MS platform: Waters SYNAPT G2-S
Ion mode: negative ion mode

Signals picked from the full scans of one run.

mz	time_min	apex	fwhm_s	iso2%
793.525	12.38	2.6e2	5	-
96.961	12.38	2.2e2	12	-
531.441	12.39	1.2e3	14	-
832.604	12.39	5.4e2	18	-
570.524	12.39	2.8e2	17	-
702.514	12.39	2.7e2	6	-
631.368	12.39	2.7e2	11	-
824.538	12.39	2.7e2	14	-
946.615	12.39	2.5e2	20	-
725.612	12.39	2.2e2	8	-
500.280	12.41	5.1e2	10	-
814.636	12.41	2.8e2	10	-
784.527	12.41	2.5e2	12	-
718.589	12.43	5.5e2	12	-
986.474	12.43	3.2e2	14	-
760.609	12.43	2.7e2	38	-
856.494	12.43	2.3e2	7	-
703.483	12.45	5.7e2	9	-
714.577	12.45	4.6e2	6	-
742.508	12.45	3.3e2	28	-
796.555	12.45	3.3e2	17	-
757.503	12.45	3.0e2	25	-
725.500	12.45	2.9e2	6	-
721.462	12.45	2.6e2	43	-
832.583	12.45	2.4e2	10	-
840.442	12.45	2.3e2	16	-
297.243	12.47	7.6e2	9	-
778.532	12.47	7.1e2	17	-
663.448	12.47	5.1e2	20	-
580.491	12.47	4.9e2	5	-
760.522	12.47	4.4e2	8	-
681.415	12.47	3.6e2	23	-
747.561	12.47	2.4e2	17	-
724.613	12.47	2.2e2	6	-
944.614	12.49	1.2e3	37	-
890.691	12.49	7.2e2	33	-
791.548	12.49	7.0e2	8	-
678.601	12.49	6.1e2	9	-
783.555	12.49	5.0e2	13	-
770.497	12.49	5.0e2	26	-
779.528	12.49	4.8e2	18	-
791.417	12.49	3.2e2	7	-
855.491	12.49	3.1e2	9	-
732.483	12.49	2.8e2	12	-
741.598	12.49	2.8e2	13	-
709.486	12.49	2.6e2	10	-
799.587	12.49	2.4e2	28	-
919.550	12.49	2.2e2	13	-
742.525	12.51	7.3e2	15	-
549.523	12.51	6.7e2	10	-
778.554	12.51	5.3e2	16	-
718.546	12.51	4.2e2	7	-
337.207	12.51	4.0e2	10	-
803.528	12.51	3.6e2	11	-
681.425	12.51	3.4e2	5	-
770.567	12.51	2.9e2	28	-
935.588	12.51	2.8e2	13	-
823.556	12.51	2.2e2	10	-
763.405	12.53	6.0e2	6	-
787.554	12.53	3.7e2	7	-
733.531	12.53	3.0e2	6	-
724.605	12.53	3.0e2	16	-
842.459	12.53	2.9e2	11	-
805.559	12.53	2.5e2	11	-
793.529	12.53	2.5e2	4	-
282.029	12.53	2.3e2	33	-
822.429	12.53	2.1e2	12	-
717.521	12.54	7.0e2	18	-
746.566	12.54	4.1e2	9	-
277.147	12.54	2.4e2	27	-
772.505	12.54	2.3e2	17	-
867.523	12.54	2.1e2	17	-
777.405	12.56	5.5e2	14	-
726.504	12.56	5.0e2	18	-
691.542	12.56	5.0e2	15	-
626.571	12.56	4.0e2	15	-
680.419	12.56	3.8e2	14	-
649.446	12.56	3.4e2	44	-
883.528	12.56	3.0e2	50	-
903.461	12.56	2.2e2	8	-
682.624	12.58	9.1e2	20	-
762.540	12.58	4.4e2	11	-
910.451	12.58	3.6e2	40	-
749.493	12.58	3.3e2	45	-
657.549	12.58	3.2e2	14	-
889.565	12.58	3.0e2	23	-
832.511	12.58	2.3e2	9	-
423.420	12.59	1.1e3	20	-
749.506	12.59	5.4e2	18	-
726.495	12.59	4.3e2	11	-
341.269	12.59	4.2e2	13	-
824.565	12.59	2.2e2	19	-
799.553	12.61	8.2e2	34	-
763.501	12.61	3.7e2	11	-
764.509	12.61	3.6e2	17	-
805.549	12.61	2.7e2	20	-
647.466	12.61	2.6e2	28	-
705.551	12.61	2.6e2	22	-
279.232	12.61	2.4e2	6	-
677.494	12.63	1.2e3	34	-
657.542	12.63	4.8e2	22	-
702.509	12.63	3.4e2	35	-
758.470	12.63	2.6e2	9	-
813.564	12.63	2.5e2	12	-
798.599	12.63	2.1e2	24	-
745.501	12.66	1.4e3	61	-
889.448	12.66	4.3e2	10	-
523.346	12.66	4.2e2	16	-
424.423	12.66	3.0e2	20	-
808.622	12.66	3.0e2	25	-
664.478	12.66	2.9e2	20	-
719.533	12.66	2.9e2	28	-
700.531	12.66	2.3e2	10	-
822.526	12.66	2.0e2	11	-
421.404	12.67	8.0e2	11	-
788.544	12.67	5.1e2	15	-
824.545	12.67	3.0e2	11	-
768.554	12.67	3.0e2	26	-
743.486	12.67	2.8e2	17	-
776.517	12.67	2.8e2	23	-
862.603	12.67	2.5e2	6	-
935.455	12.67	2.1e2	26	-
692.544	12.67	2.1e2	26	-
801.564	12.69	7.9e2	28	30
776.552	12.69	6.4e2	16	-
735.509	12.69	5.2e2	28	-
732.590	12.69	5.1e2	14	-
751.514	12.69	3.9e2	9	-
783.513	12.69	3.3e2	22	-
809.555	12.69	2.8e2	12	-
755.574	12.69	2.5e2	9	-
754.573	12.69	2.5e2	9	-
911.560	12.69	2.5e2	22	-
816.547	12.69	2.5e2	19	-
793.513	12.69	2.4e2	28	-
785.625	12.69	2.0e2	12	-
798.553	12.71	1.3e3	28	-
771.522	12.71	9.0e2	21	-
808.532	12.71	7.3e2	14	-
759.607	12.71	6.7e2	23	-
744.517	12.71	5.3e2	16	-
945.612	12.71	4.9e2	19	-
267.144	12.71	3.9e2	12	-
521.330	12.71	3.8e2	6	-
795.515	12.71	3.3e2	27	-
757.465	12.71	3.3e2	10	-
554.315	12.71	2.9e2	10	-
502.291	12.71	2.9e2	27	-
816.661	12.71	2.8e2	14	-
807.528	12.71	2.7e2	17	-
828.476	12.71	2.7e2	14	-
519.439	12.71	2.7e2	8	-
752.555	12.71	2.6e2	11	-
692.532	12.71	2.5e2	36	-
856.494	12.71	2.0e2	12	-
727.627	12.73	1.4e3	25	-
746.505	12.73	6.9e2	28	-
746.558	12.73	6.4e2	22	-
817.558	12.73	6.2e2	53	-
777.417	12.73	5.8e2	24	-
717.528	12.73	5.5e2	22	-
800.557	12.73	5.5e2	5	-
792.543	12.73	5.0e2	11	-
785.578	12.73	4.5e2	14	-
701.511	12.73	4.4e2	11	-
760.531	12.73	3.9e2	11	-
459.420	12.73	3.8e2	11	-
890.632	12.73	3.5e2	33	-
539.297	12.73	2.9e2	16	-
664.485	12.73	2.9e2	19	-
803.521	12.73	2.3e2	6	-
734.504	12.74	7.2e2	22	-
729.561	12.74	6.4e2	21	-
749.530	12.74	6.4e2	6	-
778.558	12.74	5.6e2	5	-
750.515	12.74	5.0e2	26	-
765.516	12.74	4.9e2	16	-
739.512	12.74	3.5e2	38	-
791.516	12.74	3.1e2	19	-
339.184	12.74	2.5e2	11	-
778.519	12.74	2.3e2	16	-
863.545	12.74	2.2e2	8	-
770.522	12.76	1.5e3	12	-
727.524	12.76	2.6e2	15	-
823.561	12.76	2.4e2	11	-
731.578	12.76	2.1e2	17	-
769.492	12.78	8.4e2	29	-
255.234	12.78	4.1e2	7	-
674.481	12.78	3.1e2	28	-
664.459	12.78	3.0e2	17	-
701.529	12.78	2.1e2	11	-
818.559	12.79	3.7e2	18	-
351.220	12.79	3.2e2	19	-
762.501	12.79	2.4e2	10	-
267.146	12.81	4.9e2	6	-
701.499	12.81	4.6e2	17	-
848.439	12.81	4.1e2	23	-
842.670	12.81	4.0e2	12	-
772.533	12.81	3.9e2	32	-
769.544	12.81	3.8e2	11	-
